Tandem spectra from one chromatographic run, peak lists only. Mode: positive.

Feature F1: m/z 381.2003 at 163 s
#m/z,Abund
143.1068,12.2
144.1115,13.4
155.1051,10.4
166.0892,12.2
170.0574,11.0
174.0960,12.8
207.1644,12.5
290.1830,17.2
304.2631,10.7
345.1741,11.0
348.2114,11.0
363.1581,17.5
363.1919,19.6
365.1577,13.1
365.1900,14.0
371.6750,12.5
379.1787,14.8
381.2016,100.0

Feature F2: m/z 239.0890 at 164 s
#m/z,Abund
101.0594,5.9
141.0894,9.3
155.0732,8.0
155.1030,7.5
156.0842,7.5
161.0544,7.2
163.0735,7.2
163.1030,8.5
173.0444,6.2
178.0883,8.7
179.0981,7.7
180.0589,10.0
183.1047,7.5
189.0949,6.7
190.0915,11.3
213.7664,6.7
222.1511,6.9
239.0881,100.0

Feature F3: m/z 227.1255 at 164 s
#m/z,Abund
95.0573,7.6
97.0304,11.2
99.0693,9.8
99.0832,8.4
113.0692,8.7
151.1122,8.1
153.0956,8.7
164.0720,7.9
167.1462,8.4
181.1455,12.1
191.1819,8.7
208.1436,8.7
209.0620,8.7
209.1187,8.1
209.1524,10.7
211.1076,9.8
218.1180,7.9
227.1253,100.0

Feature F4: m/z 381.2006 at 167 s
#m/z,Abund
125.0956,11.9
139.1183,7.2
143.1058,8.6
173.0674,8.6
177.0089,6.7
183.1391,6.4
206.1326,6.4
207.1335,7.0
321.1653,7.2
323.1505,6.7
326.9333,6.7
345.1811,10.5
362.1973,7.8
363.1530,7.6
363.1894,14.5
364.1897,12.6
379.2244,7.6
381.2008,100.0

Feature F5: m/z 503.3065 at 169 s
#m/z,Abund
110.0745,41.1
143.0783,30.6
166.0483,27.4
183.0639,32.3
235.0913,28.2
251.0196,30.6
260.1499,33.9
260.9539,29.0
265.1039,75.0
265.1427,38.7
267.1595,100.0
268.1577,31.4
315.7002,28.2
338.0929,29.0
418.1766,33.1
427.0770,29.8
461.5295,43.6
501.1941,29.8

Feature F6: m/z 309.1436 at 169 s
#m/z,Abund
99.0435,13.6
123.0517,9.4
139.0529,14.2
159.0765,8.6
169.0697,9.4
183.1135,8.9
184.0760,10.3
188.1211,8.9
193.1584,8.9
194.1098,11.4
220.1578,8.9
266.1691,8.9
280.1599,8.6
289.0797,10.0
294.1673,8.9
303.1254,8.6
307.1486,32.2
309.1435,100.0

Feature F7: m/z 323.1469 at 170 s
#m/z,Abund
88.0389,15.8
119.0835,19.6
125.0947,24.4
139.0477,29.2
139.1116,28.2
143.0666,16.7
143.1047,15.8
202.1394,16.3
210.0728,18.7
229.1147,16.7
238.1580,17.2
245.1543,17.7
258.1725,15.3
305.1360,25.8
305.2023,18.2
306.1383,16.3
321.1313,25.4
323.1453,100.0

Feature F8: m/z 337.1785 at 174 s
#m/z,Abund
120.0851,10.2
121.0392,27.0
121.0888,10.9
132.0991,9.9
138.1275,11.2
139.0477,10.2
143.1181,13.7
151.0740,10.6
156.1386,13.7
188.0579,10.2
189.1127,10.2
242.1356,10.2
251.0699,13.4
253.0587,10.6
285.1110,10.6
301.0342,11.2
319.1642,34.5
337.1793,100.0

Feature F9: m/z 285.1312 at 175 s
#m/z,Abund
95.0831,16.9
96.0518,16.9
99.0431,18.6
101.0572,24.3
133.0691,18.1
139.0719,20.9
147.1154,19.2
171.0977,19.8
178.0731,27.1
196.0555,18.1
197.0076,17.5
209.1584,17.5
237.0187,18.1
265.0910,18.1
266.1576,17.5
267.1609,23.2
269.1182,35.0
285.1301,100.0

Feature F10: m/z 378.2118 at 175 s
#m/z,Abund
99.0433,43.1
113.0585,84.7
143.1116,43.1
178.0863,54.2
198.0207,44.4
201.0809,45.8
213.1602,70.8
243.1313,55.6
245.1507,79.2
256.1218,45.8
264.1451,48.6
281.0967,51.4
290.1297,54.2
295.1170,45.8
335.1537,47.2
352.0533,50.0
359.1207,61.1
378.2148,100.0

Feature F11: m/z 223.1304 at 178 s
#m/z,Abund
81.0673,7.5
98.0591,6.8
99.0504,7.7
99.0674,10.0
109.0492,5.6
111.1135,4.9
137.0964,5.1
143.1097,5.6
167.1128,7.2
175.0781,10.3
189.0402,5.4
189.0868,4.9
192.0752,5.4
196.1148,7.0
197.1228,8.4
206.0802,6.3
207.1373,6.1
223.1309,100.0

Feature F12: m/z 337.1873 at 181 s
#m/z,Abund
122.0417,14.7
133.1025,14.3
138.0961,13.5
139.0244,15.1
139.0498,35.4
139.1102,26.3
140.1042,16.7
145.0477,14.7
162.0689,15.1
191.2033,17.1
209.1518,20.3
227.0518,23.5
245.0643,19.9
263.0789,15.9
302.1581,13.9
319.1061,37.8
319.1766,27.9
337.1855,100.0

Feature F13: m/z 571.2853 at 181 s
#m/z,Abund
153.0952,9.0
168.0764,10.9
181.0486,24.3
192.0993,8.7
210.1511,8.7
226.0798,8.5
243.1467,8.5
285.1278,20.7
302.1061,9.0
306.1409,11.3
307.1121,22.8
307.1519,29.6
309.1432,100.0
310.1502,12.8
311.1841,11.5
405.2044,11.5
423.2056,13.9
568.3015,8.3

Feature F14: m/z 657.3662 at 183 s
#m/z,Abund
175.1093,5.1
181.0245,4.9
181.0484,10.5
227.1923,4.8
235.1432,5.1
265.1269,4.9
294.1055,5.7
352.1881,4.9
361.1202,4.9
370.2254,5.4
393.1784,5.7
423.1967,8.8
457.2484,5.1
488.2792,5.2
514.2519,6.0
530.1888,6.4
567.5502,6.0
657.3666,100.0

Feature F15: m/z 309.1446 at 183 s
#m/z,Abund
81.0348,20.8
87.0382,18.0
97.0616,16.1
105.0661,16.6
143.1069,15.6
171.0692,18.5
199.0844,15.6
203.9553,18.0
215.0928,16.6
235.1127,20.4
244.1458,18.5
251.1648,16.1
262.1553,19.0
274.0928,18.5
291.1280,31.3
293.1076,16.1
293.1494,34.1
307.1500,100.0

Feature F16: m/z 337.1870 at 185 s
#m/z,Abund
135.1218,15.6
138.1269,19.3
139.1115,22.9
156.1422,39.0
160.1055,14.7
175.0779,15.6
179.1301,14.7
181.0838,26.1
203.0267,17.0
218.1209,16.1
218.1974,18.3
265.1695,13.8
279.1671,13.8
301.1732,13.8
319.1750,34.9
319.2135,22.9
320.2070,14.2
337.1880,100.0

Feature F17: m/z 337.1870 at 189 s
#m/z,Abund
87.0402,11.4
120.0526,12.1
121.0420,25.3
138.1306,22.3
139.0511,19.8
158.0884,12.5
167.1126,11.7
184.1300,13.5
211.1191,11.4
215.1574,11.4
244.1794,11.0
276.1719,14.3
277.1816,11.4
292.1692,12.1
305.1398,11.4
311.0577,12.1
319.1775,25.3
337.1867,100.0

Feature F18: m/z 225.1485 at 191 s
#m/z,Abund
107.0507,25.5
114.0612,24.2
127.1120,20.1
136.0830,19.5
149.0983,28.9
152.0699,21.5
153.0267,22.8
153.1344,21.5
160.1258,21.5
165.0928,22.1
165.1308,22.1
189.1196,32.9
202.0745,22.8
206.1573,24.2
207.1020,20.1
207.1353,39.6
209.1531,28.9
225.1448,100.0

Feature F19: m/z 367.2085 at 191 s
#m/z,Abund
112.0855,17.9
121.0388,25.0
130.0839,16.8
173.1021,16.8
174.1018,16.8
183.1127,18.9
189.1360,17.3
207.0997,25.0
209.0966,20.4
219.1575,18.4
279.1644,17.3
309.2588,17.3
349.2002,26.0
351.1172,19.4
351.2262,17.9
365.1653,19.9
365.1955,39.8
367.2134,100.0

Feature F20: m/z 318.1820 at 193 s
#m/z,Abund
101.0654,31.7
107.0513,27.8
109.0636,32.5
127.1118,31.0
174.1036,66.7
176.1181,100.0
176.1546,27.0
179.1087,28.6
212.1243,27.0
220.1076,81.7
235.0519,27.8
257.1496,27.0
263.1626,31.0
265.1499,30.2
281.1741,27.8
301.1689,41.3
311.0331,31.7
318.1832,63.5

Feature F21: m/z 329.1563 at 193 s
#m/z,Abund
85.0415,17.0
99.0454,17.6
124.0899,18.1
139.0739,16.0
159.0739,20.2
166.1023,16.0
181.1211,17.6
193.0848,31.4
210.1102,17.0
211.0726,17.6
242.1172,17.6
269.1076,19.2
283.1543,26.1
295.1858,26.6
299.1441,17.0
311.1442,19.2
314.2336,16.5
329.1556,100.0

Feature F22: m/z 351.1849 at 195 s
#m/z,Abund
83.0534,14.0
109.1011,14.5
129.0908,14.0
156.0767,15.4
165.0466,20.2
183.1127,16.2
191.0690,14.0
197.1170,14.5
217.1396,13.6
237.1112,23.7
249.1053,14.9
255.0208,14.9
263.1303,15.8
269.1111,14.9
332.1789,17.1
333.1796,39.5
349.1670,16.7
351.1810,100.0

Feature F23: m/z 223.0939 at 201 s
#m/z,Abund
97.0656,73.7
97.1048,63.2
99.0436,76.3
116.0711,92.1
147.1131,63.2
149.0935,60.6
159.1165,60.6
162.0926,89.5
166.1202,81.6
187.1171,65.8
189.1220,84.2
191.0467,76.3
199.0311,84.2
201.0845,89.5
206.0854,65.8
207.1351,60.6
212.0951,100.0
223.0926,92.1

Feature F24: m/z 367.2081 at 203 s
#m/z,Abund
99.0814,5.3
121.0378,8.7
156.0888,5.3
191.1087,9.0
210.1123,5.3
211.1143,6.1
213.1286,5.4
251.1253,36.5
309.1668,12.4
332.2181,9.0
349.1921,11.3
350.2314,18.9
359.2038,6.5
361.1578,5.4
365.1273,6.5
365.1514,9.0
365.1904,15.1
367.2093,100.0

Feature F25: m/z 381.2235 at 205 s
#m/z,Abund
105.0356,22.8
121.0650,23.4
177.0862,23.4
180.0631,26.0
181.0828,35.4
187.1282,24.7
213.1116,24.7
265.1045,28.5
268.0993,23.4
291.1217,24.7
307.1573,27.2
345.1901,31.0
350.2255,23.4
362.2047,26.6
362.2455,46.2
379.1694,27.9
379.2122,44.9
381.2233,100.0

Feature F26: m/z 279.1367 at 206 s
#m/z,Abund
99.0533,59.6
113.0953,63.5
132.0329,67.3
139.0786,69.2
141.0607,88.4
147.1227,73.1
157.0757,59.6
158.1057,69.2
161.0971,88.4
163.0569,69.2
171.0770,57.7
176.1015,57.7
191.0907,88.4
211.0751,69.2
219.1434,61.5
225.0908,92.3
237.0879,100.0
263.0557,61.5

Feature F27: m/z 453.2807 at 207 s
#m/z,Abund
87.0810,13.9
139.0621,17.0
182.0630,19.1
185.1066,14.8
187.1143,14.3
196.1003,14.3
206.0625,14.3
209.1010,14.8
279.0906,14.3
303.1295,23.0
322.2445,16.1
324.0416,14.8
325.1539,16.1
332.1179,14.3
436.1779,14.3
451.2325,48.3
451.2674,66.9
453.2827,100.0

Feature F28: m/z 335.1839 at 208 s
#m/z,Abund
105.0681,21.6
125.0967,21.6
130.0654,20.9
163.1483,23.0
165.1256,25.9
179.0737,26.6
183.0988,20.9
193.0805,25.9
209.1326,23.7
212.1280,20.9
218.1027,21.6
220.1013,21.6
223.0960,21.6
279.0904,25.2
290.0620,28.1
308.1697,22.3
323.1315,22.3
335.1818,100.0

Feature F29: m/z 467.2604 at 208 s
#m/z,Abund
86.0267,15.8
127.0398,18.9
133.0875,23.4
137.0591,18.9
150.9859,15.8
168.0765,19.4
185.1607,15.8
186.0696,18.5
283.1171,16.2
289.1537,17.1
315.1469,18.0
336.0853,16.2
432.8247,17.1
435.2371,15.8
449.1733,15.8
449.2612,32.0
465.2477,32.0
467.2634,100.0

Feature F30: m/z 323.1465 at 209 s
#m/z,Abund
93.0582,13.5
99.0454,13.9
121.0385,16.5
127.0735,13.0
158.0932,14.3
175.1066,13.0
197.8220,14.8
243.1874,16.5
247.1318,12.6
247.1819,13.5
250.1433,13.0
265.1390,16.1
289.1438,13.0
303.1714,18.7
304.1659,16.5
305.1843,12.6
307.1884,16.5
323.1498,100.0

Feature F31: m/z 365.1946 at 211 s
#m/z,Abund
95.0589,9.6
133.0954,15.4
150.0403,9.9
163.0871,9.9
193.0167,12.3
193.1329,11.4
197.1164,9.6
225.1118,9.6
247.1346,11.1
255.0964,9.9
277.1075,12.7
279.0968,10.5
314.0883,9.9
319.0844,9.9
347.1661,9.9
363.1842,15.4
363.2135,19.1
365.1934,100.0

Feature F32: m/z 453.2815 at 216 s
#m/z,Abund
90.0647,9.3
191.1036,10.2
201.1637,9.3
229.1184,9.3
238.0503,13.5
241.1093,11.3
251.1290,11.3
265.1349,9.6
278.1600,12.4
295.1448,12.4
301.0830,10.7
326.1711,10.2
393.2068,12.4
405.1264,10.4
433.2513,27.8
451.2337,57.7
451.2654,100.0
453.2836,55.2

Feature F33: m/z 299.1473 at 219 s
#m/z,Abund
107.0479,25.3
112.0788,22.2
144.0900,20.3
167.1020,20.3
183.0773,32.9
206.0709,19.0
211.0763,66.5
214.1125,22.8
215.1102,22.2
225.0860,24.0
226.0739,22.2
239.1166,19.6
253.0492,25.3
256.0772,20.9
281.1506,42.4
282.1577,26.0
289.1266,19.0
299.1467,100.0

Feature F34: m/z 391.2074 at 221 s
#m/z,Abund
132.1012,7.5
169.0820,9.8
203.0890,11.7
207.0237,8.1
238.0527,8.1
242.0948,9.0
245.1382,11.3
251.1246,13.2
258.1400,9.8
289.2108,7.9
355.1685,8.1
359.1504,8.7
359.2057,13.2
371.1486,10.0
371.1971,12.2
389.1931,13.2
389.2469,22.0
391.2093,100.0

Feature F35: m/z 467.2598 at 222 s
#m/z,Abund
106.0725,12.1
136.1068,12.5
156.1382,11.8
167.0681,11.4
183.0989,14.2
195.0915,11.8
250.1498,13.8
251.0915,11.4
279.1558,11.8
279.8288,16.6
295.1390,11.4
325.0668,21.1
410.1832,12.5
432.2356,12.1
441.4760,12.5
451.1905,11.8
465.2458,68.8
467.2610,100.0

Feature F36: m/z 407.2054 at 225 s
#m/z,Abund
96.0695,12.7
97.0989,13.5
121.0693,14.2
123.0781,13.8
165.0644,13.1
167.0636,13.8
209.1012,12.7
237.1123,20.0
241.7951,12.7
249.0894,14.2
309.1638,12.7
313.1050,13.8
319.1029,12.7
346.1970,12.7
369.2089,13.1
405.1927,23.1
405.2349,16.9
407.2042,100.0

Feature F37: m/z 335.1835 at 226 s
#m/z,Abund
105.0681,16.8
115.0841,13.3
149.0420,16.3
152.0646,17.3
153.0953,18.9
159.1240,24.0
161.1274,14.8
166.1175,15.3
176.0486,13.3
191.0796,13.3
215.1133,16.8
216.1192,14.8
233.0864,16.8
234.1274,17.3
271.0843,20.9
279.1537,13.8
331.1930,13.3
335.1843,100.0

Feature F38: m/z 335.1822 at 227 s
#m/z,Abund
95.0881,17.1
124.0809,15.2
140.0596,13.8
141.0938,15.2
149.0930,12.4
155.1523,12.9
163.0060,14.3
175.0697,13.8
217.1040,13.4
225.0840,13.8
242.1201,14.3
244.1043,13.4
263.0750,14.3
281.0001,16.6
299.1840,15.7
333.1696,12.4
333.2111,18.0
335.1839,100.0

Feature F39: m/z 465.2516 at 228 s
#m/z,Abund
89.0638,21.2
114.0928,20.1
171.1004,20.1
193.1193,17.9
209.1701,17.9
245.1384,22.3
267.1648,19.6
283.1574,17.9
357.1310,29.3
367.2065,23.9
419.3053,18.5
429.2201,26.1
447.2463,23.9
449.2602,21.2
463.1820,24.5
463.2463,36.4
463.2646,27.7
465.2449,100.0

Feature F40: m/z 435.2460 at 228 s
#m/z,Abund
75.0094,35.1
95.0610,37.2
161.0945,35.1
166.0636,38.3
214.0951,42.6
229.0873,42.6
305.0453,41.5
350.1616,40.4
371.2018,58.5
375.1155,44.7
389.2089,100.0
390.2079,42.6
399.1954,40.4
404.1005,47.9
417.2253,37.2
417.2368,37.2
420.2234,52.1
433.2221,88.3

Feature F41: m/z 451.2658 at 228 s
#m/z,Abund
121.0320,15.7
121.1021,17.7
139.0481,16.7
147.0769,19.1
164.1472,17.7
165.0491,16.7
177.1073,18.1
205.1260,20.1
213.0998,18.1
226.1251,18.1
233.0805,16.2
249.1145,16.2
308.0652,20.1
323.0244,17.7
403.2206,17.7
449.2196,25.5
449.2526,97.6
451.2687,100.0

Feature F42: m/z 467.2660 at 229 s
#m/z,Abund
115.0863,18.0
139.0487,26.8
156.0790,20.1
173.0780,17.0
182.0765,18.6
193.0946,21.1
217.1012,17.5
228.1179,18.0
265.1130,19.1
265.1374,34.0
271.1107,18.6
279.1972,20.1
295.1630,19.6
306.1596,18.0
422.9838,22.7
449.2117,20.6
465.2512,100.0
467.2667,87.1

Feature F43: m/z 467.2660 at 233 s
#m/z,Abund
121.1043,21.5
155.1028,24.5
199.0894,20.7
209.1184,18.1
213.0417,17.3
237.1154,17.3
251.1248,31.2
251.1577,25.3
259.1460,19.4
261.1342,17.3
299.1544,16.0
327.1321,16.0
352.1435,16.5
431.2788,16.9
451.2289,17.3
457.7469,17.7
465.2519,41.8
467.2629,100.0

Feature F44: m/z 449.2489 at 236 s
#m/z,Abund
133.1082,23.3
139.0531,35.8
151.1133,26.4
173.1227,22.6
226.0920,25.8
251.1627,23.3
255.0809,23.3
286.1221,22.6
309.1716,27.7
310.2093,22.6
313.1718,25.1
387.2108,39.6
405.2239,25.8
431.2261,24.5
433.2548,34.0
439.2540,23.3
447.2366,53.5
449.2502,100.0

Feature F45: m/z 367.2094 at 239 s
#m/z,Abund
100.0748,17.1
129.0885,19.9
145.1008,18.2
157.1008,16.6
161.1402,16.6
175.0620,17.7
189.1960,18.8
190.1176,22.7
224.0696,16.6
264.1585,18.2
265.1239,16.6
267.1121,16.6
283.2181,18.8
284.3520,16.6
349.2134,17.1
365.2415,17.7
365.6761,16.6
367.2115,100.0

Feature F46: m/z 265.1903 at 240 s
#m/z,Abund
91.0510,48.2
93.0736,59.3
117.0667,57.4
122.0661,57.4
123.0803,48.2
135.1194,59.3
149.1345,53.7
154.0975,55.6
159.1165,57.4
161.1351,66.7
167.0636,50.0
187.1466,50.0
222.1823,74.1
229.1267,51.9
247.1820,100.0
248.1097,50.0
248.1787,59.3
255.0874,51.9

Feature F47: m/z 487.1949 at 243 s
#m/z,Abund
125.1234,6.5
150.0599,6.5
177.0567,23.1
178.0618,15.2
179.0710,10.2
184.0810,6.7
191.0685,13.6
247.1285,7.6
249.1502,9.5
252.1676,6.7
261.1075,19.2
271.1032,8.5
310.1340,7.6
321.2512,6.3
325.1445,100.0
326.1461,24.0
327.1473,6.7
485.2428,12.3

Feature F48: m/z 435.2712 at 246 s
#m/z,Abund
91.0576,11.4
97.1047,10.5
145.0947,10.5
161.0995,10.3
213.1102,11.4
227.1272,24.5
231.1216,12.8
245.1359,27.9
251.1251,14.0
260.1790,11.1
319.1520,11.1
331.1928,9.7
377.2261,11.7
401.2179,39.3
402.2090,11.1
429.2648,11.1
433.2519,25.6
435.2702,100.0

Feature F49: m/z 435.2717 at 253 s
#m/z,Abund
121.0886,10.4
123.0446,12.6
123.0834,8.8
139.0806,14.0
140.1206,9.3
181.0509,9.6
209.0777,23.4
211.1259,11.5
231.1622,9.1
239.0723,10.7
285.1139,9.3
291.2021,12.9
317.2228,9.1
335.1471,13.7
417.2544,22.3
433.2127,19.0
433.2592,30.5
435.2706,100.0

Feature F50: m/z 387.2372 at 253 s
#m/z,Abund
87.0399,48.5
121.0952,50.0
161.1324,48.5
163.0743,58.8
165.0434,51.5
167.0811,51.5
168.1356,47.1
180.1356,60.3
197.1190,50.0
283.0965,48.5
293.2141,48.5
299.1294,48.5
326.1125,53.0
351.3730,51.5
368.2416,100.0
369.2515,57.4
370.3011,48.5
385.1916,61.8

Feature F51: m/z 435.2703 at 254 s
#m/z,Abund
121.0395,17.4
131.0871,18.3
137.0614,14.5
166.0867,25.1
209.0798,17.4
217.1253,23.4
231.0536,16.6
252.1376,16.6
255.1252,14.5
261.1822,17.4
314.2332,16.2
335.1513,15.3
377.2460,16.2
382.3159,15.3
417.2593,27.6
419.2517,17.0
433.2456,52.7
435.2716,100.0

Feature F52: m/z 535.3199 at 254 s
#m/z,Abund
155.1249,17.5
161.0929,19.0
183.1187,28.5
264.1159,17.5
267.1572,26.0
297.1870,17.5
335.1914,22.0
419.2123,33.0
449.1886,18.0
450.2190,21.0
483.3087,27.0
489.2328,18.0
517.2740,22.0
517.3132,19.0
519.3019,22.0
533.2615,36.5
533.3112,51.0
535.3268,100.0

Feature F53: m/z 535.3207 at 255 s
#m/z,Abund
121.0935,12.8
139.0497,12.4
161.0989,12.4
227.1657,20.8
230.1530,13.1
261.1089,15.4
269.1962,12.8
291.1574,14.4
309.1816,16.4
333.2099,13.1
361.1663,13.4
450.2751,12.4
507.2005,12.4
517.2758,20.8
519.3279,17.8
521.8770,14.1
533.3052,47.7
535.3214,100.0

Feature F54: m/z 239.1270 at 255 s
#m/z,Abund
105.0316,22.3
107.0825,9.3
118.0687,13.8
131.0031,11.3
135.0223,11.3
136.1145,11.3
163.0772,17.8
163.1264,16.6
166.0820,8.9
168.0717,10.5
175.1149,8.9
177.1234,10.5
192.0751,14.6
192.1380,9.3
203.0267,11.3
222.1494,22.7
223.0633,14.2
239.1242,100.0

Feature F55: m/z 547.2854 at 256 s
#m/z,Abund
113.0912,44.7
125.0948,79.0
140.0434,46.0
183.0682,46.0
195.1175,55.3
201.0764,43.4
223.1466,48.7
227.1207,55.3
240.0860,44.7
245.1410,73.7
267.1547,48.7
279.1210,44.7
283.1513,52.6
288.2543,44.7
335.1303,51.3
347.2023,44.7
493.3127,51.3
545.3397,100.0

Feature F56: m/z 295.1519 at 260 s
#m/z,Abund
95.0902,15.9
99.0415,21.4
111.0860,14.8
121.1000,19.8
125.0991,15.9
149.0981,15.4
154.0975,15.4
155.1127,20.9
159.0739,14.3
161.0921,19.2
163.1104,15.9
165.0517,14.8
180.1068,18.7
189.1275,21.4
209.1559,15.4
235.1358,17.6
293.1493,14.8
295.1507,100.0

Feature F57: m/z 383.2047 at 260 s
#m/z,Abund
107.0864,36.0
125.0634,59.3
127.0781,39.5
155.1251,38.4
166.0484,44.2
166.9658,36.0
189.0837,36.0
222.1241,38.4
227.1302,44.2
228.1420,37.2
245.0944,40.7
266.1397,39.5
304.1663,45.3
337.1635,51.2
340.2847,40.7
363.1707,39.5
381.2243,84.9
383.2038,100.0

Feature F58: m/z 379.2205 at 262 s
#m/z,Abund
101.0613,23.6
101.0973,24.9
113.0593,24.2
124.1187,23.0
139.0739,20.0
163.1104,23.6
165.0823,19.4
202.0883,20.6
202.1676,21.8
209.1328,19.4
256.1253,20.6
284.1605,24.2
301.0934,21.8
321.2119,19.4
336.2646,23.0
361.2126,42.4
377.2112,24.9
379.2180,100.0

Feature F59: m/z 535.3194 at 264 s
#m/z,Abund
87.0400,20.9
131.0741,21.4
133.0895,51.1
151.1115,21.4
177.1094,39.6
196.0835,19.8
223.1520,20.3
274.0596,21.4
275.1817,24.2
289.0521,20.9
293.2146,20.9
309.1501,21.4
428.1227,20.9
517.1924,26.4
517.2668,32.4
517.3019,25.8
533.3024,70.3
535.3201,100.0

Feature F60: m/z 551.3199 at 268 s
#m/z,Abund
80.0535,21.6
165.0908,25.3
170.1897,24.7
217.0861,24.7
261.1107,21.6
335.1888,45.7
336.1836,21.0
419.2396,37.6
421.2850,23.5
447.2404,21.0
489.2457,27.1
548.2457,37.6
548.2906,21.6
548.3242,27.1
548.3590,27.1
549.2977,48.1
549.3348,26.5
551.3167,100.0

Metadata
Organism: Homo sapiens
Mass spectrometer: maXis
Time: Week 8
Clinical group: healthy
Method: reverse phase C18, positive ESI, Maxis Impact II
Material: skin swab, lower back
Dataset: Lululemon clothes study
Tags: clothes, beauty
